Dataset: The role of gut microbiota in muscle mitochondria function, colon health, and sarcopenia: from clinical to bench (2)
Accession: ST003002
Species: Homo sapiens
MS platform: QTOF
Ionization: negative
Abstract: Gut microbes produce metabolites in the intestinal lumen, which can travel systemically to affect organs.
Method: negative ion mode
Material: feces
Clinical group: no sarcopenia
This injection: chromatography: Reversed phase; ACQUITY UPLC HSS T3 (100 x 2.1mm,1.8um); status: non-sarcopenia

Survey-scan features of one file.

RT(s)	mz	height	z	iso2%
403	243.160	3.5e2	-	-
404	295.227	4.8e2	-	-
404	317.149	4.5e2	-	-
404	476.127	4.5e2	-	-
404	326.013	3.4e2	-	-
404	101.002	3.2e2	-	-
404	460.159	3.0e2	-	-
404	283.108	3.3e2	-	-
405	473.152	3.9e2	-	-
405	585.269	7.8e2	-	-
406	513.286	4.7e2	-	-
406	191.858	2.8e2	-	-
406	197.962	2.7e2	-	-
407	393.276	5.2e2	-	-
407	193.815	4.0e2	-	-
407	768.860	3.0e2	-	-
407	209.905	4.1e2	-	-
408	281.247	3.1e2	-	-
408	417.321	8.9e2	-	-
408	198.907	6.7e2	-	-
408	563.266	5.3e2	-	-
409	194.956	3.7e2	-	-
409	515.302	3.3e2	-	-
409	641.380	3.2e2	-	-
409	668.399	7.6e2	-	-
409	665.424	3.8e2	-	-
409	166.866	3.2e2	-	-
409	158.847	2.2e2	-	-
410	279.233	2.7e2	-	-
411	454.096	3.9e2	-	-
411	634.888	3.0e2	-	-
411	768.860	3.0e2	-	-
411	299.005	2.8e2	-	-
411	414.176	6.6e2	-	-
411	392.228	5.2e2	-	-
411	351.214	4.4e2	-	-
411	189.861	3.9e2	-	-
411	243.791	3.7e2	-	-
412	103.977	4.8e2	-	-
412	583.254	4.4e2	-	-
412	425.199	3.3e2	-	-
412	229.181	3.2e2	-	-
412	182.930	3.9e2	-	-
412	552.306	2.8e2	-	-
413	520.326	1.3e3	1	-
413	549.378	8.7e2	-	-
413	525.333	8.5e2	-	-
413	391.285	5.0e2	-	-
413	100.927	2.9e2	-	-
413	407.279	7.3e2	-	-
413	218.006	3.1e2	-	-
414	101.002	3.0e2	-	-
414	143.991	4.0e2	-	-
414	197.963	3.7e2	-	-
414	981.013	3.0e2	-	-
415	368.189	5.8e2	-	-
415	187.134	5.2e2	-	-
416	155.144	8.3e2	-	-
416	499.916	3.2e2	-	-
416	270.974	2.6e2	-	-
417	449.325	4.3e2	-	-
417	529.199	2.7e2	-	-
418	446.230	4.1e2	-	-
418	135.895	3.7e2	-	-
419	369.173	4.6e2	-	-
419	529.866	3.3e2	-	-
420	143.108	8.4e2	-	-
420	445.917	8.1e2	-	-
420	447.915	7.2e2	-	-
420	572.184	3.6e2	-	-
420	569.208	3.4e2	-	-
420	315.126	4.3e2	-	-
420	377.199	3.9e2	-	-
420	591.191	3.5e2	-	-
421	509.193	3.6e2	-	-
421	499.917	2.9e2	-	-
421	427.214	3.4e2	-	-
422	239.164	5.9e2	-	-
422	364.938	5.1e2	-	-
422	382.040	3.9e2	-	-
423	495.367	9.5e2	-	-
423	420.156	7.5e2	-	-
423	279.158	4.5e2	-	-
423	101.003	4.0e2	-	-
424	369.097	9.9e2	-	-
424	410.230	4.2e2	-	-
424	451.305	6.6e2	-	-
425	391.285	1.1e3	-	-
425	565.283	5.1e2	-	-
425	529.866	2.9e2	-	-
425	197.962	3.3e2	-	-
425	427.262	3.3e2	-	-
425	313.108	3.3e2	-	-
426	449.325	4.2e2	-	-
426	157.089	2.9e2	-	-
427	297.169	1.1e3	-	-
427	173.013	4.2e2	-	-
427	213.186	2.9e2	-	-
428	495.367	1.0e3	-	-
428	471.323	5.8e2	-	-
